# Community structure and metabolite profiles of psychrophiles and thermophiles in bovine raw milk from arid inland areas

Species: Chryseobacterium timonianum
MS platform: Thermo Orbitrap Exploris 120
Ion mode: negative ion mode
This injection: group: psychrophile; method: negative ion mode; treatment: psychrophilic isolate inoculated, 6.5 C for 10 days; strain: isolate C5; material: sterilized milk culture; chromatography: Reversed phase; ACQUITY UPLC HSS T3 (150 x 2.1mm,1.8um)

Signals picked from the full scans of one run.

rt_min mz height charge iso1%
6.28 138.8904 5.1e4 - -
6.28 128.0357 4.5e4 - -
6.28 627.3700 4.5e4 - -
6.28 657.1213 3.6e4 - -
6.29 391.2169 1.1e5 - -
6.29 876.5077 5.4e4 - -
6.29 165.0197 5.0e4 - -
6.29 805.6259 4.6e4 - -
6.29 553.3088 1.1e5 - -
6.29 860.6927 1.1e5 - -
6.29 294.0101 8.1e4 - -
6.29 439.1771 7.1e4 - -
6.29 296.0071 6.7e4 - -
6.29 871.1079 5.3e4 - -
6.29 762.1741 4.6e4 - -
6.29 137.0247 4.3e4 - -
6.30 397.2028 6.0e4 - -
6.30 675.3937 5.5e4 - -
6.30 122.0251 4.8e4 - -
6.30 562.3073 4.1e4 - -
6.30 209.0674 3.9e4 - -
6.30 645.3902 2.5e5 1 30
6.30 471.1210 1.2e5 - -
6.30 575.1613 8.8e4 - -
6.30 616.1437 5.6e4 - -
6.30 700.4961 5.3e4 - -
6.30 140.9833 5.2e4 - -
6.30 832.1629 4.7e4 - -
6.30 510.1025 4.6e4 - -
6.30 473.2423 4.3e4 - -
6.31 590.1240 6.0e4 - -
6.31 239.1294 5.9e4 - -
6.31 665.1035 4.8e4 - -
6.31 699.1698 4.4e4 - -
6.31 525.0947 1.7e5 - -
6.31 689.4166 1.4e5 - -
6.31 540.0771 5.5e4 - -
6.31 436.2139 5.3e4 - -
6.31 671.0844 3.8e4 - -
6.32 797.0899 2.2e5 1 35
6.32 471.2398 1.1e5 - -
6.32 528.1832 4.7e4 - -
6.32 171.1031 4.6e4 - -
6.32 972.6335 3.9e4 - -
6.32 741.0583 1.8e5 1 41
6.32 603.3708 1.8e5 1 51
6.32 830.9551 1.7e5 1 63
6.32 649.0911 1.5e5 - -
6.32 920.4504 1.2e5 - -
6.32 778.3146 8.6e4 - -
6.32 649.1436 8.4e4 - -
6.32 721.5131 7.9e4 - -
6.32 733.4427 7.8e4 - -
6.32 923.2044 6.9e4 - -
6.32 370.2446 6.5e4 - -
6.32 637.1443 6.0e4 - -
6.32 954.2089 5.8e4 - -
6.32 554.3383 5.0e4 - -
6.33 715.1307 1.8e5 - -
6.33 812.9889 1.7e5 1 32
6.33 825.0854 1.2e5 1 54
6.33 758.0489 1.0e5 - -
6.33 669.0878 5.2e4 - -
6.33 953.1208 5.1e4 - -
6.33 641.0928 4.8e4 - -
6.33 413.1977 4.8e4 - -
6.33 885.5406 1.7e5 1 48
6.33 696.3542 1.1e5 - -
6.33 711.4852 6.8e4 - -
6.33 896.1758 5.8e4 - -
6.33 422.0801 4.3e4 - -
6.34 722.5157 4.6e4 - -
6.34 397.3696 4.0e4 - -
6.34 373.0460 1.0e5 - -
6.34 420.1823 9.9e4 - -
6.34 438.2292 7.2e4 - -
6.34 620.3604 6.7e4 - -
6.34 323.1542 3.6e4 - -
6.35 437.1979 2.0e5 1 44
6.35 515.1249 1.1e5 - -
6.35 811.3400 5.5e4 - -
6.35 372.1587 5.1e4 - -
6.35 481.3655 8.5e4 - -
6.35 470.9969 7.3e4 - -
6.35 662.3744 7.1e4 - -
6.35 811.4102 5.8e4 - -
6.35 789.5507 5.3e4 - -
6.35 528.2933 4.8e4 - -
6.36 403.2137 1.2e5 - -
6.36 843.2461 1.0e5 - -
6.36 640.2033 5.9e4 - -
6.36 935.1204 5.4e4 - -
6.36 520.1784 4.6e4 - -
6.36 700.1379 3.8e4 - -
6.36 626.3939 2.5e5 - -
6.36 889.0974 2.3e5 1 45
6.36 806.1627 2.3e5 - -
6.36 861.1022 1.6e5 - -
6.36 797.2417 1.3e5 1 65
6.36 561.1568 1.3e5 - -
6.36 779.1438 1.1e5 - -
6.36 347.0116 5.2e4 - -
6.36 875.1070 5.1e4 - -
6.36 383.0717 5.0e4 - -
6.36 445.2443 4.7e4 - -
6.37 100.1350 2.0e5 - -
6.37 713.1582 1.0e5 - -
6.37 855.6613 9.5e4 - -
6.37 807.5944 8.7e4 - -
6.37 893.1714 7.7e4 - -
6.37 892.1772 7.5e4 - -
6.37 779.5659 6.5e4 - -
6.37 821.5674 5.3e4 - -
6.37 657.1228 5.2e4 - -
6.37 436.2141 4.8e4 - -
6.37 453.2288 1.2e5 - -
6.37 328.1140 1.1e5 - -
6.37 100.2464 5.9e4 - -
6.37 337.9599 5.0e4 - -
6.37 767.5438 4.7e4 - -
6.38 487.3441 1.3e5 - -
6.38 457.2492 9.3e4 - -
6.38 159.9395 8.2e4 - -
6.38 489.2557 8.1e4 - -
6.38 740.5253 7.2e4 - -
6.38 852.6952 6.4e4 - -
6.38 627.3692 5.2e4 - -
6.38 916.6909 5.2e4 - -
6.38 447.3336 4.6e4 - -
6.38 441.1928 1.3e5 - -
6.38 731.5444 6.2e4 - -
6.38 132.9239 5.3e4 - -
6.38 588.3284 4.6e4 - -
6.39 563.3368 6.3e4 - -
6.39 121.9999 4.3e4 - -
6.39 843.1562 8.3e4 - -
6.40 508.1052 2.4e5 - -
6.40 953.1097 2.2e5 - -
6.40 870.1744 1.6e5 1 48
6.40 925.1152 1.5e5 - -
6.40 153.8690 1.5e5 - -
6.40 816.5764 8.1e4 - -
6.40 182.9890 6.4e4 - -
6.40 579.3010 6.0e4 - -
6.40 583.2375 5.9e4 - -
6.40 700.6107 5.9e4 - -
6.40 587.2870 5.4e4 - -
6.40 393.2681 5.4e4 - -
6.40 107.3591 4.4e4 - -
6.40 589.2832 3.7e4 - -
6.40 489.2784 2.2e5 1 32
6.40 777.1684 1.1e5 - -
6.40 764.1514 7.7e4 - -
6.40 424.2149 6.2e4 - -
6.40 535.0092 1.8e5 - -
6.40 537.0072 1.1e5 - -
6.40 439.4166 8.1e4 - -
6.40 241.0395 7.2e4 - -
6.40 957.1836 6.5e4 - -
6.40 590.1243 6.1e4 - -
6.40 699.1698 5.1e4 - -
6.40 527.0930 4.8e4 - -
6.40 140.9834 4.1e4 - -
6.41 669.4169 9.5e4 - -
6.41 111.0203 6.2e4 - -
6.41 239.0676 5.5e4 - -
6.41 445.0856 7.2e4 - -
6.41 327.2548 6.8e4 - -
6.41 614.3047 5.5e4 - -
6.41 224.0281 5.0e4 - -
6.41 855.5976 4.9e4 - -
6.42 934.1872 1.5e5 - -
6.42 499.6459 1.4e5 - -
6.42 501.0719 1.1e5 - -
6.42 424.2216 9.1e4 - -
6.42 531.6404 7.5e4 - -
6.42 515.0861 7.3e4 - -
6.42 527.3185 6.7e4 - -
6.42 528.1832 5.9e4 - -
6.42 648.4707 5.8e4 - -
6.42 576.1866 5.5e4 - -
6.42 800.4138 4.5e4 - -
6.43 527.6484 1.3e5 - -
6.43 801.5507 7.9e4 - -
6.43 423.2349 7.7e4 - -
6.43 876.5078 7.6e4 - -
6.43 101.9122 6.5e4 - -
6.43 773.4073 5.1e4 - -
6.43 708.1527 4.2e4 - -
6.43 595.3292 1.4e5 - -
6.43 905.5423 8.3e4 - -
6.43 270.2162 8.2e4 - -
6.43 797.0899 7.5e4 - -
6.43 847.4765 7.1e4 - -
6.43 329.1097 6.4e4 - -
6.43 436.2138 6.2e4 - -
6.43 544.2814 5.9e4 - -
6.43 711.1344 5.8e4 - -
6.43 710.5174 5.6e4 - -
6.43 635.3608 1.1e5 - -
